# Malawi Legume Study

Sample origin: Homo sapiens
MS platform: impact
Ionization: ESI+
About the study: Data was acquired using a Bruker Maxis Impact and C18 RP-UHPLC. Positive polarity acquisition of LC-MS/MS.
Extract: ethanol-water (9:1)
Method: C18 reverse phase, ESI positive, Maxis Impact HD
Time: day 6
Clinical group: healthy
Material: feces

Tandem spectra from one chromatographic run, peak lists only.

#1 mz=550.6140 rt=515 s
mz = 80.9504, 135.0244, 184.8872, 191.8967, 296.3344, 298.3473, 299.3118, 299.3492, 351.2216, 353.0251, 380.9767, 385.7187, 547.4477, 549.0919
height = 19, 25, 62, 20, 21, 100, 25, 38, 23, 21, 20, 23, 32, 23

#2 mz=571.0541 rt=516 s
mz = 117.0910, 147.0163, 158.9590, 181.0808, 184.8866, 282.2866, 301.2924, 301.3229, 336.9229, 413.0900, 441.2932, 495.3206, 568.5745, 571.0559
height = 20, 7, 8, 7, 8, 8, 13, 10, 8, 8, 8, 7, 27, 100

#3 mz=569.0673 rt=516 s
mz = 81.0350, 97.0651, 184.8898, 209.0106, 239.0542, 264.2700, 281.2978, 300.3005, 302.2163, 352.8011, 403.0953, 430.7875, 519.8611, 566.5609
height = 53, 52, 48, 45, 48, 47, 77, 100, 75, 67, 58, 47, 48, 61

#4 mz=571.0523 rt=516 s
mz = 81.0319, 87.0453, 117.0946, 184.8874, 264.7561, 273.1839, 313.2065, 344.8977, 355.2893, 376.7584, 465.0519, 527.3578, 568.5573, 571.0533
height = 10, 4, 5, 6, 4, 7, 5, 5, 4, 4, 4, 4, 19, 100

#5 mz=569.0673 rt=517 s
mz = 117.0918, 190.8999, 227.8737, 244.1678, 256.1535, 262.2768, 267.1716, 282.2858, 283.2857, 294.9375, 328.3165, 342.7733, 393.8318, 505.3378
height = 85, 53, 46, 100, 42, 47, 46, 57, 51, 41, 39, 41, 45, 42

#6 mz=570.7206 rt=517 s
mz = 117.0915, 159.1462, 186.1241, 233.1733, 255.1606, 261.1305, 300.2891, 301.2907, 331.2342, 352.7937, 404.9603, 447.3189, 568.5719, 570.7215
height = 3, 2, 4, 3, 3, 4, 3, 5, 3, 3, 3, 3, 9, 100

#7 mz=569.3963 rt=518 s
mz = 157.1021, 184.8843, 203.0615, 214.1354, 226.8741, 248.1750, 267.8491, 273.1910, 300.2717, 371.2346, 377.7347, 430.9182, 545.4137, 565.7818
height = 83, 83, 76, 76, 74, 76, 79, 71, 90, 71, 74, 100, 71, 93

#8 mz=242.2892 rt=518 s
mz = 184.8658, 184.8930, 203.1281
height = 100, 86, 83

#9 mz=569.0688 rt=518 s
mz = 117.0894, 140.9588, 176.1350, 184.8869, 186.1248, 215.1425, 233.1708, 244.1666, 282.2766, 302.2052, 331.2333, 371.2650, 505.2554, 563.3899
height = 70, 53, 51, 59, 62, 66, 74, 78, 52, 100, 44, 45, 48, 58

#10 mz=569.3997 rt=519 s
mz = 117.0921, 186.1217, 243.1232, 244.1695, 247.8330, 282.2819, 284.8206, 305.8816, 312.3199, 319.2223, 331.7166, 551.8097, 552.5411, 566.5665
height = 67, 100, 40, 55, 40, 76, 42, 94, 46, 42, 46, 44, 64, 66

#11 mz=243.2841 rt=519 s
mz = 85.1020, 107.0476, 130.0639, 184.8894, 192.8770, 196.9733, 216.0947, 217.1244, 224.0003, 243.2877
height = 77, 60, 40, 32, 32, 28, 26, 51, 51, 100

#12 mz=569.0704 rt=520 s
mz = 81.0328, 117.0911, 171.1266, 186.1273, 188.1027, 247.8299, 300.2884, 306.2092, 310.3081, 311.3072, 348.3056, 487.3216, 505.3327, 567.5582
height = 47, 100, 40, 92, 37, 70, 38, 39, 38, 38, 42, 41, 70, 38

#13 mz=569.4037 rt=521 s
mz = 99.0779, 107.9670, 175.1339, 215.1481, 273.1385, 283.2840, 300.2904, 352.8053, 447.7065, 468.3096, 487.3213, 546.4134, 566.5668, 567.3812
height = 53, 40, 42, 100, 70, 46, 68, 74, 43, 53, 47, 41, 57, 49

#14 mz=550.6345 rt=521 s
mz = 87.0441, 99.0844, 117.1158, 184.8864, 184.9216, 298.3474, 299.3459, 311.8544, 369.7781, 384.7398, 432.9566, 458.2898, 548.6101, 550.6286
height = 2, 1, 2, 4, 2, 7, 3, 1, 2, 3, 1, 2, 3, 100

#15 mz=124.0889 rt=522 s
mz = 83.0620, 84.0427, 107.0607, 108.0833, 116.9739, 124.0877
height = 1, 1, 1, 1, 1, 100

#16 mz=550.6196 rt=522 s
mz = 97.0662, 117.0927, 142.9415, 157.1050, 190.8988, 249.1304, 253.1075, 258.1990, 296.2626, 296.3364, 298.3449, 299.3456, 337.9063, 375.1640
height = 12, 35, 11, 15, 11, 11, 14, 11, 12, 22, 100, 17, 12, 12

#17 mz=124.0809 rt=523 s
mz = 83.0615, 115.9447
height = 100, 23

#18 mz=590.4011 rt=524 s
mz = 81.0325, 125.0737, 186.1218, 214.1221, 226.9286, 264.2717, 284.8201, 310.3109, 466.2169, 561.3145, 587.4811, 587.5470, 588.5484, 590.4006
height = 12, 8, 9, 9, 8, 13, 18, 12, 9, 9, 13, 78, 63, 100

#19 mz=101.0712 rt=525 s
mz = 83.0849, 101.0717
height = 8, 100

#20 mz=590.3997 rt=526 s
mz = 81.0314, 117.0902, 184.8870, 215.1472, 247.8226, 284.8164, 311.3309, 353.8219, 397.3742, 563.3627, 587.5468, 588.5540, 588.8443, 590.4023
height = 7, 9, 5, 4, 4, 5, 3, 3, 3, 3, 44, 28, 3, 100

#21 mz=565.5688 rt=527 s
mz = 115.0755, 184.8878, 226.9483, 267.1799, 282.2793, 283.2847, 299.2985, 309.3356, 310.3139, 311.3155, 327.3437, 352.8032, 563.3736, 565.5626
height = 7, 12, 11, 9, 100, 17, 11, 13, 65, 19, 18, 11, 12, 58

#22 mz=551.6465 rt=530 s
mz = 96.9249, 107.9703, 124.0945, 143.0842, 184.8906, 190.9035, 216.9288, 296.3272, 298.3456, 299.3490, 342.7684, 377.2584, 391.1988, 549.4003
height = 20, 17, 19, 17, 22, 54, 17, 22, 100, 39, 19, 17, 17, 19

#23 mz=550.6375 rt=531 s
mz = 87.0440, 117.0936, 133.0879, 184.8949, 190.9022, 216.9346, 264.2649, 266.2491, 296.3373, 298.3439, 316.8659, 504.6722, 524.9417, 550.6299
height = 2, 2, 1, 1, 2, 1, 2, 1, 2, 7, 1, 2, 2, 100

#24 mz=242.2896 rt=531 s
mz = 80.9482, 83.0851, 113.1360, 123.0917, 177.1466, 184.8878, 187.1243, 212.1007, 214.0614
height = 55, 55, 45, 36, 59, 100, 41, 39, 57

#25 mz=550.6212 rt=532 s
mz = 163.8629, 170.0348, 190.8996, 271.2541, 281.2578, 293.3174, 298.3438, 347.0048, 369.3502, 416.7889, 481.0856, 496.2192, 497.2711, 550.6284
height = 2, 2, 2, 2, 2, 2, 6, 1, 2, 2, 1, 2, 2, 100

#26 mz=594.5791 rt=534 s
mz = 184.8879, 236.2359, 252.2688, 264.2679, 265.2709, 282.2820, 310.3154, 558.5571, 576.5731, 577.5720, 578.5864, 591.0780, 591.3196, 591.4089
height = 9, 12, 9, 100, 13, 11, 8, 9, 55, 30, 14, 23, 8, 24

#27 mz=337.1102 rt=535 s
mz = 128.1157, 139.0355, 139.0756, 151.9994, 153.1245, 181.0842, 253.1132, 266.9849, 267.1237, 268.9915, 335.1810, 335.3034
height = 100, 88, 64, 73, 55, 55, 76, 48, 64, 73, 55, 82

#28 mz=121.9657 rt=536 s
mz = 95.0594, 105.0641, 121.9643
height = 11, 14, 100

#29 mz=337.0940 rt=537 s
mz = 83.0514, 135.1180, 142.1212, 142.9425, 151.0955, 168.0348, 172.0397, 181.0824, 184.8921, 276.1612, 294.3147, 301.1521, 335.1820, 335.2417
height = 51, 51, 56, 54, 40, 100, 88, 54, 42, 49, 37, 65, 40, 88

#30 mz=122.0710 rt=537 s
mz = 82.0648, 83.0653, 105.0701, 122.0717
height = 22, 27, 21, 100

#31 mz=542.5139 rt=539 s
mz = 90.9792, 107.9674, 170.0362, 252.2674, 270.2864, 284.3101, 302.3051, 499.2970, 506.4872, 524.5038, 525.5052, 526.5104, 540.5485, 542.5112
height = 11, 8, 9, 12, 14, 13, 14, 9, 13, 29, 32, 12, 9, 100

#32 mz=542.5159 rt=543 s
mz = 80.9490, 162.1137, 190.9032, 206.8977, 252.2669, 253.2688, 270.2839, 282.2912, 284.2927, 444.7226, 524.5042, 525.5093, 540.5294, 542.5107
height = 18, 14, 13, 24, 15, 13, 34, 14, 21, 13, 45, 34, 21, 100

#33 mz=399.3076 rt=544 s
mz = 155.1087, 184.8883, 185.8878, 186.8857, 190.9042, 191.9035, 209.9115, 226.9528, 241.0529, 284.8076, 343.6828, 350.8418, 376.2781, 399.3097
height = 4, 9, 5, 7, 7, 4, 4, 4, 5, 13, 4, 4, 4, 100

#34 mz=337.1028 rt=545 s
mz = 80.9489, 149.1313, 153.1246, 169.0345, 184.8879, 195.1759, 221.2228, 278.1516, 335.1745, 335.1995, 337.1042
height = 2, 3, 3, 13, 2, 4, 2, 2, 3, 3, 100

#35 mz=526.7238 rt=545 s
mz = 90.9815, 107.9690, 158.9608, 180.9201, 184.8875, 190.9013, 206.9284, 226.9539, 348.2142, 515.3751, 523.5938, 523.6245, 524.3281, 524.8183
height = 14, 12, 13, 10, 15, 100, 9, 10, 9, 11, 12, 13, 15, 15

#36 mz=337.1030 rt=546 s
mz = 117.0569, 132.9866, 153.0559, 169.0347, 176.1432, 184.8877, 200.9557, 203.0752, 209.1044, 335.1258, 337.1024
height = 3, 4, 2, 7, 2, 3, 4, 4, 4, 5, 100

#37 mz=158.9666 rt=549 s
mz = 90.9773, 108.9897, 118.9513, 135.9691
height = 100, 18, 9, 6

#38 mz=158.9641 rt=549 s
mz = 83.0879, 90.9774, 102.0913, 114.0577, 117.9617, 132.9608, 135.9692, 158.9673
height = 4, 100, 7, 5, 4, 4, 5, 10

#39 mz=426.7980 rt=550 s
mz = 90.9770, 138.1235, 181.0752, 184.1283, 184.9001, 190.8950, 252.8748, 256.9379, 289.1148, 295.8917, 339.1833, 408.3787, 424.4895, 425.2743
height = 100, 9, 8, 7, 14, 9, 8, 9, 9, 7, 8, 9, 9, 12

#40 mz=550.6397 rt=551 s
mz = 87.9754, 135.0034, 158.9650, 159.9684, 201.1277, 203.1306, 234.9897, 237.2184, 284.2925, 298.3466, 316.9099, 418.9016, 530.3322, 547.4663
height = 23, 21, 30, 14, 15, 14, 13, 13, 16, 100, 14, 19, 14, 17

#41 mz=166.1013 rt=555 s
mz = 84.0444, 86.0591, 107.0615, 122.0837, 123.0922, 124.0876, 125.0740, 126.0907, 148.0681, 148.0870, 150.0671, 166.0981
height = 4, 4, 4, 3, 6, 84, 8, 4, 7, 3, 3, 100

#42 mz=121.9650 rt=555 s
mz = 94.0647, 105.0699, 121.9671
height = 14, 9, 100

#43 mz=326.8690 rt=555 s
mz = 90.9777, 95.0847, 104.0062, 123.0324, 126.0311, 134.0685, 158.9671, 163.0731, 213.1156, 216.9179, 261.8940, 262.9006, 281.8987, 284.1130
height = 100, 7, 7, 10, 11, 7, 29, 7, 7, 7, 29, 7, 14, 7

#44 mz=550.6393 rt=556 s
mz = 173.1527, 183.7909, 203.1439, 216.9189, 218.9208, 286.2364, 296.3343, 298.3490, 354.9639, 383.2434, 403.2511, 530.3436, 530.9283, 548.3699
height = 13, 17, 13, 33, 15, 13, 13, 100, 16, 14, 15, 17, 13, 15

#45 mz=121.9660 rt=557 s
mz = 105.0712, 106.0665, 107.0622, 121.9662
height = 6, 7, 7, 100

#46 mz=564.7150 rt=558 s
mz = 90.9776, 158.9652, 184.8875, 226.9525, 227.9522, 281.2961, 282.2807, 309.3340, 310.3058, 327.3358, 352.8119, 562.3205, 562.4396, 564.7137
height = 39, 72, 14, 100, 20, 25, 67, 16, 78, 14, 21, 17, 33, 96

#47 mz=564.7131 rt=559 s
mz = 90.9753, 158.9641, 226.9483, 264.2668, 281.2990, 282.2797, 310.3105, 352.8026, 544.5104, 561.3200, 561.5729, 562.3268, 562.4302, 564.7191
height = 37, 93, 80, 24, 20, 50, 39, 39, 22, 45, 18, 21, 26, 100

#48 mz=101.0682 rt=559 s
mz = 89.4981, 101.0703
height = 10, 100

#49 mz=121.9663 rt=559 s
mz = 121.9667, 122.0664, 122.0976
height = 98, 18, 100

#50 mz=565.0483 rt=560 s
mz = 90.9795, 158.9645, 169.0332, 226.9510, 264.2650, 265.2702, 282.2804, 283.2764, 310.3156, 327.3325, 544.5031, 562.4502, 563.3728, 565.0471
height = 33, 43, 24, 70, 28, 17, 35, 18, 26, 16, 29, 23, 36, 100

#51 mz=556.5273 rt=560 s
mz = 252.2714, 266.2811, 270.2758, 284.2969, 321.9115, 342.7602, 538.5211, 539.5275, 553.2775, 553.3286, 553.6297, 554.3658, 554.8790, 556.5325
height = 14, 14, 28, 64, 13, 12, 49, 30, 15, 18, 14, 30, 17, 100

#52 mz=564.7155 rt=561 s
mz = 90.9778, 158.9647, 226.9519, 264.2653, 265.2805, 282.2822, 310.3095, 311.3158, 352.7974, 544.5046, 545.5143, 561.3218, 562.3358, 564.7180
height = 28, 40, 85, 37, 19, 42, 37, 20, 24, 57, 39, 46, 21, 100

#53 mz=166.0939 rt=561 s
mz = 83.0617, 84.0466, 107.0601, 124.0872, 125.0748, 125.0984, 135.0447, 148.0885, 149.0709, 166.0967
height = 6, 4, 8, 95, 5, 6, 5, 8, 8, 100

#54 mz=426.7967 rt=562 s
mz = 90.9779, 163.0323, 179.1036, 184.1095, 184.8931, 190.9041, 191.9060, 195.1009, 234.0865, 242.8493, 258.8947, 284.8110, 302.8172, 424.5008
height = 100, 9, 11, 14, 16, 11, 12, 11, 12, 14, 10, 9, 10, 10

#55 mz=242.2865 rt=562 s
mz = 172.0873, 178.1669, 184.8864, 197.1157, 200.1462, 219.9626, 236.1111, 242.2847
height = 5, 4, 13, 4, 6, 3, 7, 100

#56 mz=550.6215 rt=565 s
mz = 82.9463, 90.9775, 140.9587, 158.9649, 203.1228, 208.1052, 216.9168, 226.9485, 264.2704, 282.2915, 298.3488, 299.3546, 518.4913, 536.5079
height = 25, 49, 26, 42, 25, 25, 55, 35, 36, 34, 100, 43, 35, 86

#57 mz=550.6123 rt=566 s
mz = 80.9493, 216.9255, 222.0522, 226.9499, 229.0508, 296.3247, 298.3484, 326.8772, 413.8582, 507.1214, 533.3763, 536.4926, 547.3986, 548.6153
height = 78, 51, 26, 37, 26, 28, 100, 30, 37, 26, 27, 30, 29, 44

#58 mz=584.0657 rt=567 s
mz = 80.9486, 90.9784, 101.0684, 152.9638, 184.8873, 216.9310, 243.9459, 261.1743, 284.8102, 341.1152, 446.8114, 581.2917, 582.3627, 584.0690
height = 14, 19, 12, 19, 17, 24, 13, 16, 13, 11, 11, 17, 100, 58

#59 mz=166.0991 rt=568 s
mz = 107.0593, 120.0895, 123.0924, 124.0558, 124.0865, 125.0786, 148.0883, 166.0976
height = 3, 3, 3, 4, 82, 16, 4, 100

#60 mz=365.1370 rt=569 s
mz = 82.9458, 90.9774, 148.0096, 158.9687, 159.0221, 184.8904, 193.0826, 219.0924, 226.9533, 238.1056, 244.9616, 281.1353, 363.2483, 365.1322
height = 9, 29, 9, 24, 11, 25, 12, 9, 45, 9, 8, 10, 9, 100

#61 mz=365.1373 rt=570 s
mz = 81.0325, 90.9751, 100.0775, 119.0863, 150.9963, 158.0722, 215.1816, 217.0565, 223.0937, 226.9498, 227.9570, 248.8229, 272.8794, 365.1388
height = 6, 30, 8, 10, 7, 6, 7, 11, 13, 15, 7, 8, 6, 100

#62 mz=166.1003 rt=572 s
mz = 85.0414, 124.0578, 124.0878, 125.0857, 148.0932, 149.0706, 151.0099, 152.0081, 166.0968
height = 3, 3, 64, 11, 6, 3, 2, 3, 100

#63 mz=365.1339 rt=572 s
mz = 82.9505, 90.9799, 133.1031, 137.0585, 158.9651, 179.1109, 224.0503, 226.9503, 252.8819, 253.0888, 306.1790, 331.7664, 363.1667, 365.1373
height = 8, 6, 6, 7, 28, 6, 6, 61, 6, 7, 12, 6, 10, 100

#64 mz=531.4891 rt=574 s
mz = 80.9492, 90.9764, 158.9634, 210.0191, 226.9024, 226.9516, 227.9465, 238.9858, 284.8034, 329.1967, 407.3120, 416.8467, 490.3683, 531.4882
height = 10, 15, 35, 10, 10, 83, 11, 10, 13, 11, 11, 11, 10, 100

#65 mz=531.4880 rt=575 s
mz = 90.9796, 158.9628, 162.9937, 226.9514, 284.8203, 329.2480, 358.0556, 365.8679, 407.0169, 479.3678, 529.3567, 529.5486, 529.8552, 531.4854
height = 5, 7, 1, 35, 2, 2, 1, 1, 1, 2, 2, 2, 2, 100

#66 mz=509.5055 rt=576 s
mz = 82.9464, 151.9644, 170.0289, 216.9204, 226.9479, 253.2599, 254.2474, 256.2579, 271.2709, 282.2776, 283.2773, 299.3044, 300.3106, 509.5096
height = 9, 11, 9, 9, 9, 15, 64, 13, 20, 100, 16, 9, 15, 66

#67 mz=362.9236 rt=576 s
mz = 90.9772, 92.9790, 111.0650, 126.1562, 140.0699, 158.9625, 178.0573, 191.0254, 226.9515, 293.0531, 320.8423, 361.1430, 361.2350, 361.3665
height = 100, 7, 7, 10, 9, 59, 6, 11, 73, 7, 9, 12, 15, 8

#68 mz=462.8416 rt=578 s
mz = 90.9603, 90.9789, 106.9658, 138.0715, 158.9636, 191.0292, 226.9504, 259.9935, 285.1345, 329.2354, 368.9559, 429.2935, 460.2696, 461.2086
height = 6, 28, 5, 6, 40, 6, 100, 6, 8, 6, 7, 5, 6, 5

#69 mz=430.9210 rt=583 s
mz = 90.9781, 129.9851, 157.1406, 158.9620, 170.0307, 184.8900, 216.9221, 226.9503, 231.0117, 269.1363, 428.3113, 428.3619, 429.2817, 429.3290
height = 49, 8, 7, 21, 7, 9, 8, 100, 8, 7, 7, 15, 17, 14

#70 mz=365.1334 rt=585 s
mz = 90.9778, 97.0995, 158.9641, 161.0143, 162.9982, 176.9759, 184.8805, 226.9487, 227.9514, 228.9551, 236.9874, 252.8860, 363.1572, 365.1332
height = 62, 8, 32, 12, 17, 11, 7, 66, 6, 11, 6, 9, 7, 100

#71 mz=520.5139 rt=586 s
mz = 90.9759, 147.0214, 158.9636, 216.9202, 226.9525, 252.2667, 264.2682, 265.2668, 282.2776, 283.2856, 415.2367, 517.2614, 517.3265, 517.3595
height = 14, 10, 18, 20, 19, 24, 100, 30, 29, 12, 11, 12, 12, 19

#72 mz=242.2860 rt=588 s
mz = 85.1034, 90.9746, 107.9691, 151.1305, 157.0952, 174.9963, 181.0703, 184.9851, 196.0087, 202.0276, 226.1748, 233.9026, 238.2300, 242.2820
height = 5, 5, 4, 5, 5, 5, 5, 4, 8, 5, 9, 6, 7, 100

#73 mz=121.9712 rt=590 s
mz = 95.0224, 103.9562, 105.0706, 107.0700
height = 84, 62, 100, 75

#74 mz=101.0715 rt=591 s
mz = 85.0885, 101.0719
height = 3, 100

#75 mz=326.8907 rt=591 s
mz = 90.9487, 90.9770, 91.9805, 158.9643, 190.9060, 190.9761, 208.8915, 253.9069, 279.9054, 325.1998
height = 4, 100, 3, 41, 3, 5, 3, 4, 3, 4

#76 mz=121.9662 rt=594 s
mz = 106.0666, 107.0605, 119.9720, 120.0792, 121.9657
height = 4, 3, 3, 3, 100

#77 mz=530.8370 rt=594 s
mz = 90.9788, 158.9654, 181.0886, 201.1808, 226.9507, 233.0249, 278.0155, 282.0930, 284.2849, 284.8039, 362.9331, 436.9441, 528.4018, 530.8337
height = 8, 29, 6, 5, 100, 6, 8, 9, 5, 6, 13, 6, 8, 10

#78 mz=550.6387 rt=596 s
mz = 90.9757, 101.0703, 196.0071, 216.9213, 226.9514, 243.9385, 296.3344, 298.3460, 299.3523, 309.9406, 345.2377, 416.9294, 517.4784, 550.6310
height = 2, 1, 2, 2, 2, 2, 2, 10, 2, 2, 2, 1, 2, 100

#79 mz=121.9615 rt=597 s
mz = 104.0557, 105.0643, 119.0829
height = 77, 100, 58

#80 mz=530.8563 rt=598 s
mz = 90.9778, 148.0055, 158.9608, 184.8892, 191.0265, 191.9034, 213.9216, 222.1241, 226.9505, 227.0048, 227.0482, 323.0644, 482.9572, 529.3384
height = 47, 5, 29, 5, 5, 8, 5, 6, 100, 8, 6, 5, 6, 6

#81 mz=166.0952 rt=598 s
mz = 83.0856, 84.0456, 107.0616, 108.0566, 124.0861, 125.0448, 125.0880, 126.1029, 148.0932, 166.0979
height = 6, 7, 10, 4, 100, 5, 11, 4, 4, 99

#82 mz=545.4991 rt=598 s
mz = 198.9977, 203.0701, 226.9477, 234.0832, 235.9653, 240.2600, 298.3452, 331.9475, 338.9620, 361.9714, 479.1843, 479.2155, 543.4305, 545.4940
height = 13, 13, 20, 13, 16, 17, 79, 13, 12, 12, 13, 15, 13, 100

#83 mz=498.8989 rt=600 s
mz = 90.9790, 103.0404, 158.9640, 170.0299, 226.9522, 234.0295, 294.9456, 327.0718, 362.9258, 364.9812, 384.0326, 430.9110, 430.9956, 497.3422
height = 19, 8, 55, 11, 100, 9, 15, 9, 15, 9, 8, 9, 9, 11

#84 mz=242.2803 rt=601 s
mz = 82.1115, 85.1033, 90.9773, 107.9638, 172.9603, 172.9951, 173.9889, 174.0132, 175.0334, 179.9826, 183.2135, 195.9659, 242.2834
height = 4, 4, 5, 10, 4, 6, 4, 4, 4, 3, 5, 5, 100

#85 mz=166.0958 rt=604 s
mz = 82.0302, 84.0462, 85.0335, 107.0609, 123.0962, 124.0581, 124.0868, 125.0839, 126.0150, 148.0885, 149.0737, 150.0923, 166.0981
height = 3, 3, 4, 3, 3, 3, 84, 9, 3, 4, 6, 4, 100

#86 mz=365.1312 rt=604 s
mz = 82.9470, 90.9776, 152.9675, 158.9643, 184.8899, 192.1025, 226.9501, 241.9641, 252.8719, 281.1438, 303.1519, 363.1857, 363.3067, 365.1360
height = 6, 31, 6, 26, 7, 6, 38, 7, 5, 5, 4, 6, 6, 100

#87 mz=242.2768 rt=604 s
mz = 85.1045, 175.0459, 184.8841, 192.8701, 197.9839, 213.9839
height = 88, 56, 53, 100, 50, 74

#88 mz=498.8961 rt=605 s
mz = 90.9772, 116.0575, 158.9535, 162.9943, 184.8914, 226.9538, 309.1350, 361.1682, 365.2054, 395.0273, 430.9178, 431.8793, 497.2687, 497.3311
height = 32, 6, 11, 8, 6, 100, 5, 10, 5, 6, 8, 5, 6, 6

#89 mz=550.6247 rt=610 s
mz = 82.9393, 90.9808, 158.9653, 216.9263, 243.9466, 296.3257, 298.3463, 299.3512, 415.1982, 483.0226, 524.0706, 548.3682, 548.6172, 550.6298
height = 1, 1, 1, 1, 1, 1, 3, 2, 1, 1, 1, 1, 1, 100

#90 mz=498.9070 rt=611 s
mz = 80.9494, 90.9760, 158.9632, 226.9519, 227.9533, 260.9614, 301.1786, 317.8473, 362.9147, 430.9231, 447.4503, 495.8028, 496.4344, 497.3563
height = 8, 20, 35, 100, 12, 9, 7, 6, 13, 6, 8, 7, 6, 6

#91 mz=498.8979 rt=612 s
mz = 80.0256, 90.9785, 135.0063, 158.9657, 184.8768, 226.9513, 227.9530, 309.1634, 353.2430, 362.9272, 432.9098, 432.9702, 480.9292, 496.8311
height = 6, 15, 6, 23, 5, 100, 8, 7, 9, 19, 6, 5, 5, 8
